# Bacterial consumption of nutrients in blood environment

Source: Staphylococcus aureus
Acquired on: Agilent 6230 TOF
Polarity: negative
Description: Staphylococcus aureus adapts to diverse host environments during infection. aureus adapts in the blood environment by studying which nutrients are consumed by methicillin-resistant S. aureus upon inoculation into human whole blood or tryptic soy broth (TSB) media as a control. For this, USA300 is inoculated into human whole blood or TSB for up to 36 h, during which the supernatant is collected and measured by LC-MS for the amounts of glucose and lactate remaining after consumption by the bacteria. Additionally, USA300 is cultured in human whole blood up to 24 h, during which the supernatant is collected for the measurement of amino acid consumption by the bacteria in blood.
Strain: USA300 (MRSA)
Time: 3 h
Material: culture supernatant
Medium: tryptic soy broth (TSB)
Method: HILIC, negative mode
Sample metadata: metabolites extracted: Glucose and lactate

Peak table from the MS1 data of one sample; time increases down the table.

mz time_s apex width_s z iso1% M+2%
487.184 85 2.5e4 10 - - -
341.094 85 1.6e4 5 - - -
521.184 85 1.1e4 11 - - -
542.160 85 1.1e4 9 - - -
445.171 85 8.1e3 7 - - -
590.209 85 7.6e3 8 - - -
637.220 85 7.4e3 11 - - -
378.917 86 8.1e3 19 - - -
686.189 86 8.0e3 5 - - -
383.059 88 3.5e4 8 - - -
339.033 88 2.6e4 6 - - -
383.115 88 1.9e4 14 - - -
207.046 88 1.7e4 11 - - -
571.496 88 1.7e4 7 - - -
469.127 88 1.1e4 5 - - -
566.189 88 8.2e3 10 - - -
298.057 88 6.7e3 7 - - -
188.018 89 4.0e4 6 - - -
432.133 89 2.4e4 14 - - -
202.067 89 1.8e4 18 - - -
190.034 89 1.7e4 10 - - -
281.075 89 1.7e4 7 - - -
190.065 89 1.5e4 5 - - -
201.052 89 1.1e4 5 - - -
204.049 90 5.4e4 18 - - -
153.029 90 3.4e4 4 - - -
218.062 90 3.3e4 8 - - -
234.054 90 3.3e4 16 - - -
170.044 90 1.6e4 6 - - -
212.035 90 1.6e4 15 - - -
237.067 90 1.2e4 5 - - -
231.056 90 9.9e3 8 - - -
352.087 91 5.3e4 3 - - -
479.159 91 5.1e4 5 1 45 41
329.013 91 4.4e4 5 - - -
299.080 91 3.5e4 6 - - -
176.053 91 3.1e4 12 - - -
544.177 91 3.0e4 3 - - -
653.219 91 2.9e4 6 1 49 -
273.990 91 2.7e4 5 - - -
337.055 91 2.5e4 7 - - -
331.012 91 2.3e4 7 - - -
269.121 91 2.1e4 6 - - -
207.010 91 1.9e4 8 - - -
247.055 91 1.8e4 6 - - -
232.048 91 1.6e4 5 - - -
200.055 91 1.5e4 7 - - -
425.154 91 1.4e4 8 - - -
198.032 91 1.1e4 13 - - -
378.019 91 1.1e4 6 - - -
685.301 92 5.4e4 4 - - -
160.060 92 5.2e4 8 - - -
535.192 92 5.1e4 5 - - -
194.995 92 3.7e4 5 - - -
138.982 92 3.7e4 6 - - -
395.152 92 3.3e4 5 - - -
412.109 92 2.8e4 7 - - -
132.029 92 2.8e4 5 - - -
175.032 92 2.6e4 13 - - -
735.282 92 2.3e4 4 - - -
415.093 92 2.2e4 6 - - -
229.042 92 2.1e4 7 - - -
553.203 92 2.1e4 6 - - -
196.034 92 2.0e4 15 - - -
510.181 92 1.5e4 7 - - -
555.187 92 1.5e4 4 - - -
400.087 92 1.4e4 13 - - -
451.155 93 5.2e4 6 - - -
461.179 93 4.1e4 8 - - -
475.196 93 3.3e4 17 - - -
387.155 93 3.0e4 4 - - -
79.957 93 2.9e4 10 - - -
703.274 93 2.7e4 5 - - -
344.114 93 2.5e4 6 - - -
207.993 93 2.3e4 6 - - -
317.101 93 2.1e4 9 - - -
268.058 93 2.1e4 4 - - -
388.970 93 1.5e4 4 - - -
604.251 93 1.5e4 4 - - -
415.174 93 1.3e4 6 - - -
219.048 93 1.1e4 8 - - -
180.010 93 1.0e4 14 - - -
580.199 94 4.8e4 5 1 39 -
379.119 94 4.5e4 5 1 28 -
459.161 94 4.2e4 4 - - -
768.344 94 3.6e4 6 - - -
402.150 94 3.5e4 7 - - -
262.060 94 3.5e4 16 - - -
490.181 94 2.9e4 5 - - -
276.088 94 2.8e4 15 - - -
245.075 94 2.4e4 10 - - -
592.215 94 2.3e4 6 - - -
173.009 94 2.2e4 15 - - -
507.170 94 2.2e4 9 - - -
185.992 94 2.2e4 6 - - -
151.006 94 2.1e4 5 - - -
606.230 94 1.9e4 4 - - -
290.095 94 1.8e4 9 - - -
183.975 94 1.7e4 8 - - -
435.149 94 1.7e4 19 - - -
122.975 94 1.6e4 6 - - -
571.249 94 1.5e4 5 - - -
536.207 95 5.4e4 4 - - -
393.143 95 5.1e4 6 - - -
585.260 95 4.9e4 4 - - -
687.264 95 4.4e4 7 - - -
566.185 95 4.2e4 6 - - -
406.137 95 3.7e4 7 - - -
182.997 95 3.6e4 14 - - -
394.122 95 3.2e4 6 - - -
509.175 95 2.6e4 7 - - -
437.133 95 2.2e4 4 - - -
368.101 95 1.9e4 4 - - -
553.289 95 1.6e4 5 - - -
409.134 95 1.6e4 10 - - -
638.226 95 1.2e4 4 - - -
285.071 96 3.7e4 8 - - -
137.971 96 1.6e4 16 - - -
399.101 96 1.4e4 8 - - -
565.178 96 1.1e4 6 - - -
486.106 97 3.1e4 5 - - -
353.056 97 3.0e4 6 - - -
455.031 97 2.9e4 5 - - -
446.093 97 2.6e4 6 - - -
288.977 97 2.4e4 9 - - -
195.992 97 2.4e4 10 - - -
613.149 97 2.1e4 9 - - -
387.061 97 1.8e4 12 - - -
384.100 97 1.6e4 7 - - -
140.931 97 1.4e4 21 - - -
245.020 97 1.1e4 5 - - -
312.158 97 1.1e4 6 - - -
225.007 98 5.4e4 11 - - -
321.022 98 4.5e4 7 - - -
571.133 98 3.7e4 10 - - -
336.991 98 3.6e4 7 - - -
551.152 98 3.1e4 5 - - -
511.153 98 2.6e4 8 - - -
304.972 98 2.2e4 5 - - -
361.041 98 1.9e4 6 - - -
474.130 98 1.8e4 5 - - -
130.956 98 1.6e4 13 - - -
513.151 98 1.3e4 6 - - -
959.980 98 1.1e4 23 - - -
407.053 98 9.7e3 4 - - -
378.026 98 7.7e3 4 - - -
412.881 99 5.5e4 5 - - -
347.032 99 3.2e4 5 - - -
212.910 99 3.1e4 6 - - -
233.946 99 2.8e4 6 - - -
543.150 99 1.8e4 5 - - -
510.858 99 1.7e4 4 - - -
630.817 99 1.7e4 4 - - -
180.838 99 1.6e4 6 - - -
435.046 99 1.5e4 5 - - -
335.963 99 1.4e4 6 - - -
532.840 99 1.3e4 5 - - -
294.926 99 1.3e4 4 - - -
443.017 99 1.2e4 4 - - -
154.965 99 1.0e4 13 - - -
145.922 99 1.0e4 8 - - -
555.177 100 4.5e4 9 - - -
178.839 100 3.7e4 8 - - -
573.105 100 3.7e4 5 - - -
494.097 100 3.3e4 5 - - -
225.085 100 2.8e4 7 - - -
360.034 100 2.7e4 7 - - -
137.890 100 2.6e4 17 - - -
414.094 100 2.3e4 7 - - -
159.964 100 2.3e4 8 - - -
176.934 100 2.2e4 6 - - -
707.264 100 2.2e4 5 - - -
314.904 100 2.2e4 7 - - -
656.951 100 1.6e4 6 - - -
658.166 100 1.4e4 7 - - -
499.126 100 1.4e4 4 - - -
670.968 100 1.2e4 5 - - -
260.987 100 1.2e4 6 - - -
271.009 100 1.1e4 7 - - -
669.207 100 9.4e3 6 - - -
1158.993 100 9.2e3 7 - - -
221.031 100 9.2e3 4 - - -
252.905 100 8.3e3 5 - - -
831.268 100 7.3e3 4 - - -
254.909 100 7.3e3 4 - - -
434.863 100 7.1e3 4 - - -
98.973 100 6.1e3 4 - - -
572.990 101 4.6e4 8 - - -
558.975 101 3.3e4 8 - - -
278.989 101 3.0e4 6 - - -
154.927 101 2.2e4 13 - - -
413.085 101 2.0e4 7 - - -
394.055 101 1.8e4 7 - - -
790.926 101 1.1e4 4 - - -
692.949 101 1.1e4 6 - - -
776.910 101 1.0e4 4 - - -
843.249 101 9.0e3 5 - - -
1055.883 102 5.3e4 17 - - -
456.112 102 5.1e4 7 - - -
345.044 102 4.7e4 8 - - -
